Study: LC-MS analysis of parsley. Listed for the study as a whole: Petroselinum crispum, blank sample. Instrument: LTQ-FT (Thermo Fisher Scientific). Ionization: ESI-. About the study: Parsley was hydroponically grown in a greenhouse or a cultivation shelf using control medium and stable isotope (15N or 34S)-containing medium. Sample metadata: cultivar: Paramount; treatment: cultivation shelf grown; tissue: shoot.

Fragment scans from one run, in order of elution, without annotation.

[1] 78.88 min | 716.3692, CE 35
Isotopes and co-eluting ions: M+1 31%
# Dominant
698.175	672.974	662.564	586.473	517.009	483.404	261.191
# Intermediate
683.294	671.339	669.425	653.572	593.708	565.428	529.733	520.319	504.234	459.424	402.090	347.429	345.134	224.844
# Minor
648.585	615.259	613.688	454.390	391.051	351.215

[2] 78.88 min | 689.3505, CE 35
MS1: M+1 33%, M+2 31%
# Dominant
397.237
# Intermediate
653.289	415.143
# Minor
621.623	595.268	451.301	305.139	287.232	235.152

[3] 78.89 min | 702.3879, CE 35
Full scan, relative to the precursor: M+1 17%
# Dominant
656.376
# Intermediate
655.666
# Minor
684.082	680.182	659.296	658.201	654.441	626.487	618.177	540.623	534.337	522.567	510.860	464.268	458.434	449.334	400.291	399.293	370.765	265.224	254.180

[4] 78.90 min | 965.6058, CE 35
# Dominant
653.286
# Intermediate
948.164	891.374	878.660	862.387	692.249	569.136	501.155	455.364	397.193
# Minor
947.511	927.505	903.577	885.641	772.058	737.411	635.566	575.184	480.310	415.430	311.386

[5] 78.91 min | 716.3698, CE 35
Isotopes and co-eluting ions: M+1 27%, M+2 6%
# Dominant
698.608
# Intermediate
672.360	656.423	650.523	636.760	520.647	477.420	449.380	424.345	413.086
# Minor
661.551	653.482	648.251	593.018	587.667	573.725	562.196	459.472	297.301

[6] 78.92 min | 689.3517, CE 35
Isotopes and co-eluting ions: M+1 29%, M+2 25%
# Dominant
397.223
# Intermediate
653.300	415.295
# Minor
671.374	643.005	477.308	305.009	287.138

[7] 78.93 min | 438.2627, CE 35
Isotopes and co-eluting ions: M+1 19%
# Dominant
241.241
# Minor
196.090

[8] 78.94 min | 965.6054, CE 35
# Dominant
653.423
# Intermediate
947.201	895.496	838.126	415.321	397.152	311.381
# Minor
945.918	921.177	917.822	909.298	879.749	865.721	698.583	668.860	655.727

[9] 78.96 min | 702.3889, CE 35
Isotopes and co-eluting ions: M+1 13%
# Dominant
656.392
# Intermediate
655.403
# Minor
697.007	683.486	661.025	563.394	532.482	464.054	447.306	446.350	445.145	415.111	400.260	399.290	330.050	285.866	229.931

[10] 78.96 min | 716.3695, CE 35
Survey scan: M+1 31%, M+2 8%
# Dominant
699.331	671.283
# Intermediate
697.199	643.304	604.987	493.386	451.265	433.196	286.889	231.166
# Minor
679.226	673.223	653.287	645.314	591.364	461.494	391.105	384.281	371.246	343.123	329.391	315.866

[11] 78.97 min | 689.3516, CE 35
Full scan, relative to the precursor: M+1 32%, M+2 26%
# Dominant
398.179	397.237
# Intermediate
654.239
# Minor
672.707	653.106	646.213	470.743	416.321	415.030	361.185	306.184	286.990	255.175

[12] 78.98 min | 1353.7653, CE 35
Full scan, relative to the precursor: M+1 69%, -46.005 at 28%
# Dominant
913.479

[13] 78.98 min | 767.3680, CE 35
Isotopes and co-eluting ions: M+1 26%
# Dominant
721.409
# Intermediate
723.512
# Minor
749.348	742.949	731.552	725.525	705.493	703.547	677.390	637.540	573.157	541.512	523.065	517.336	486.121	485.327	459.376	447.178	399.285	331.029	291.284

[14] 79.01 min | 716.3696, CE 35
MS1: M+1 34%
# Dominant
701.479	699.787	695.016	680.968	593.324	556.628	311.302
# Intermediate
697.007	685.371	658.565	654.530	633.105	631.394	566.569	537.356	529.284	509.250	484.214	461.460	455.087	443.756	425.238	403.422	392.147
# Minor
684.753

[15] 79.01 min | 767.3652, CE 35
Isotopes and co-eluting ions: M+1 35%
# Dominant
721.028
# Intermediate
749.181	708.486	693.492	680.847	633.259	622.847	597.083	571.805	407.165	311.264
# Minor
739.189	711.567	691.456	687.211	658.050	653.546	647.884	621.338	591.770	550.349	519.206	473.242	453.857	437.269	431.520	323.932	258.917

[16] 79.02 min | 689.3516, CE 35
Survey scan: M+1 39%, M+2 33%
# Dominant
654.343	398.176	397.179
# Intermediate
653.559	646.347	416.242	415.333	235.099
# Minor
675.516	672.538	631.475	626.752	614.890	614.062	602.118	570.419	537.239	523.297	433.478	379.400	305.114	286.995	255.281

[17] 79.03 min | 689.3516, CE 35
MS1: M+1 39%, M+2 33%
# Dominant
653.469	397.269
# Intermediate
673.522	654.428	415.230	398.228
# Minor
655.177	645.435	619.517	611.802	607.388	601.944	601.166	571.701	564.147	511.561	453.186	431.500	425.192	416.231	399.456	380.414	379.079	310.228	305.076	286.710	253.185	235.153

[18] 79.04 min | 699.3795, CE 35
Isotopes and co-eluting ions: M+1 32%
# Dominant
653.236
# Minor
397.290

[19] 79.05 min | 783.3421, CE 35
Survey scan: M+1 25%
# Dominant
737.289	653.359
# Intermediate
765.803	738.967	736.650	730.902	699.143	452.342
# Minor
764.607	760.977	755.351	753.277	738.331	719.529	708.212	707.526	706.502	673.041	662.641	658.479	626.817	619.611	610.914	601.711	532.347	499.069	489.173	382.834

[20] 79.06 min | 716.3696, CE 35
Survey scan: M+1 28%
# Dominant
699.380	673.193	671.432
# Intermediate
675.911	659.480	649.631	643.852	615.251	479.372	418.045
# Minor
681.336	637.545	609.225	580.855	549.000	507.321	443.294	369.440	351.165	267.268

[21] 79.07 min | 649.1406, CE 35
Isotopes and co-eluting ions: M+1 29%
# Dominant
605.313
# Minor
630.838	602.396	589.470	584.519	561.168	461.246	457.724	439.457	394.103	350.284	337.121	218.097

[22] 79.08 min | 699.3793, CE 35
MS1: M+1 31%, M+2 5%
# Dominant
653.253
# Minor
397.193

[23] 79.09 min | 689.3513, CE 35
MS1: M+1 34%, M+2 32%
# Dominant
397.296
# Intermediate
655.286	653.265	415.281	399.331	398.232
# Minor
673.417	672.560	654.151	647.729	645.379	631.111	621.802	615.877	589.576	561.054	553.725	539.417	527.593	436.366	416.413	410.854	393.315	305.248	287.304	221.237

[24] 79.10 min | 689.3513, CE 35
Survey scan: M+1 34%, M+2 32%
# Dominant
654.288	415.338	397.195
# Intermediate
653.022	600.277	398.317
# Minor
671.275	670.138	662.338	644.633	630.155	576.390	570.545	540.563	454.253	433.238	416.203	377.315	361.014	311.337	287.183	256.037	235.050	222.067

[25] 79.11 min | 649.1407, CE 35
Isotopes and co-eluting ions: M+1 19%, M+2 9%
# Dominant
605.270
# Minor
631.279	617.648	611.330	603.227	553.278	442.348	336.246

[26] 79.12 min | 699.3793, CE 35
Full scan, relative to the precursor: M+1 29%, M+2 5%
# Dominant
653.251
# Minor
397.255

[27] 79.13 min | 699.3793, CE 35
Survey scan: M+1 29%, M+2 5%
# Dominant
653.254
# Intermediate
654.282
# Minor
681.405	397.251

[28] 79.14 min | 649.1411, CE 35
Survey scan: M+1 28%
# Dominant
605.312
# Intermediate
594.947
# Minor
631.656	630.898	610.554	604.287	603.482	548.625	529.544	513.478	499.690	477.267	475.391	463.301	385.345	361.297	357.091	349.323	341.175	255.003	217.981

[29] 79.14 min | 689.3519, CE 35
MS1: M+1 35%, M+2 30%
# Dominant
653.195	397.304
# Intermediate
647.549	415.239	399.304	398.228
# Minor
673.516	660.036	655.050	631.393	628.568	623.025	619.055	593.612	569.502	538.986	511.616	480.392	453.217	417.158	400.366	378.304	339.113	298.212	283.074	253.172	235.073	226.176

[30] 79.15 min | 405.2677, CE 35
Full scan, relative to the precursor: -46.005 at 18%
# Dominant
359.220
# Intermediate
387.275	341.325
# Minor
395.305	388.259	373.183	361.323	343.083	270.736

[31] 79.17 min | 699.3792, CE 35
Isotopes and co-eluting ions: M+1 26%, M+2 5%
# Dominant
654.363	653.258
# Minor
682.345	443.362	415.160	404.370	398.160	397.239	305.340

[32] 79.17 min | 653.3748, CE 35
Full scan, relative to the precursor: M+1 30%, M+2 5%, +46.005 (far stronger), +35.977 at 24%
# Dominant
397.257
# Intermediate
415.305
# Minor
305.189	287.065	253.102	235.171

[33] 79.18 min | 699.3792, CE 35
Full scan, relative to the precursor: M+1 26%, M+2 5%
# Dominant
655.289
# Intermediate
654.309
# Minor
683.259	657.238	617.193	416.436	398.831	397.345

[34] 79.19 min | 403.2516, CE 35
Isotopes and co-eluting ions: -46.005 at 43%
# Dominant
357.350	339.247
# Intermediate
385.238
# Minor
387.290	366.921	361.311	358.993	349.224	343.193	341.307	313.314	299.357	289.074	270.040	219.204	216.240	203.161

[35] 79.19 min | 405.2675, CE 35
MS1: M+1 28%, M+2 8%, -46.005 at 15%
# Dominant
359.201
# Intermediate
341.278
# Minor
387.382

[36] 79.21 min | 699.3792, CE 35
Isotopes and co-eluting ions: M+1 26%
# Dominant
654.401	653.252
# Minor
682.764	681.734	415.392	398.148	397.294	294.301

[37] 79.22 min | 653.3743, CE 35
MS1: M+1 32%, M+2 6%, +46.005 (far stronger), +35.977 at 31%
# Dominant
397.256
# Intermediate
415.208
# Minor
608.921	305.012	287.134	235.149

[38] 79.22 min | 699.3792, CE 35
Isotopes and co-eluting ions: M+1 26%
# Dominant
655.360
# Intermediate
654.503
# Minor
683.954	682.447	657.525	567.352	543.142	265.087

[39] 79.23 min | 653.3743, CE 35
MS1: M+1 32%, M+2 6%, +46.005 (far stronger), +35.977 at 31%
# Dominant
398.226	397.163
# Intermediate
416.275	415.283
# Minor
636.236	627.356	623.172	617.473	610.726	608.299	605.494	597.664	595.931	586.443	584.671	544.039	514.474	440.335	331.312	325.184	324.212	305.245	294.990	287.144	236.253

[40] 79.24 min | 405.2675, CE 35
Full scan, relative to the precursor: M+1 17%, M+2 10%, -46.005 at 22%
# Dominant
359.206
# Intermediate
341.381
# Minor
387.394

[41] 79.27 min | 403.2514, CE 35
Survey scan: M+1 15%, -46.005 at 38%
# Dominant
357.302	339.387
# Minor
387.261	375.166	363.022	359.285	344.168	340.237	321.203	319.067	303.705	259.215	247.249	241.299	202.965

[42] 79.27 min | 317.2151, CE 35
# Dominant
299.253
# Minor
301.303

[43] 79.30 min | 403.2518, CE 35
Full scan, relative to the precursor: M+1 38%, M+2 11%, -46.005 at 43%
# Dominant
357.242	339.321
# Intermediate
385.076
# Minor
387.363	385.794	383.854	375.655	374.678	362.901	359.210	358.430	331.079	317.339	309.227	305.149	289.103	233.247	231.028	151.049

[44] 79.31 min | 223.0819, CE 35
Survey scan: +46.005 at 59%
# Dominant
162.976
# Minor
205.204	181.145	179.149	176.930

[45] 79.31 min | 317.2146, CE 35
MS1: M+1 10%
# Dominant
299.262

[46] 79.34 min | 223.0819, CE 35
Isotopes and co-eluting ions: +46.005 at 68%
# Dominant
163.044
# Minor
205.049	179.002	100.873

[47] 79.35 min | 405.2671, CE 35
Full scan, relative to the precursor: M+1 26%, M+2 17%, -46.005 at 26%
# Dominant
389.349
# Intermediate
343.303
# Minor
361.263	329.320	311.056

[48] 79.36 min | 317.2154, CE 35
# Dominant
299.285
# Minor
301.331

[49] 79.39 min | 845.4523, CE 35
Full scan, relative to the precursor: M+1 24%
# Dominant
585.311
# Intermediate
781.060	567.349
# Minor
827.429	815.139	800.497	771.023	748.484	712.623	698.952	667.273	597.210	555.409	549.363	515.142	514.163	415.302	405.115	397.310	387.056	277.166

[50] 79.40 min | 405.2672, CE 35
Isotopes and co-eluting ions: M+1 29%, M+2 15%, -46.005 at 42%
# Dominant
389.437
# Minor
361.182	343.345	329.260

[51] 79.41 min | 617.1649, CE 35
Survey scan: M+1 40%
# Dominant
571.390
# Intermediate
570.710
# Minor
599.817	573.529	572.214	559.516	554.142	553.497	549.437	548.215	546.718	517.969	458.065	407.144	355.089	294.348	277.241
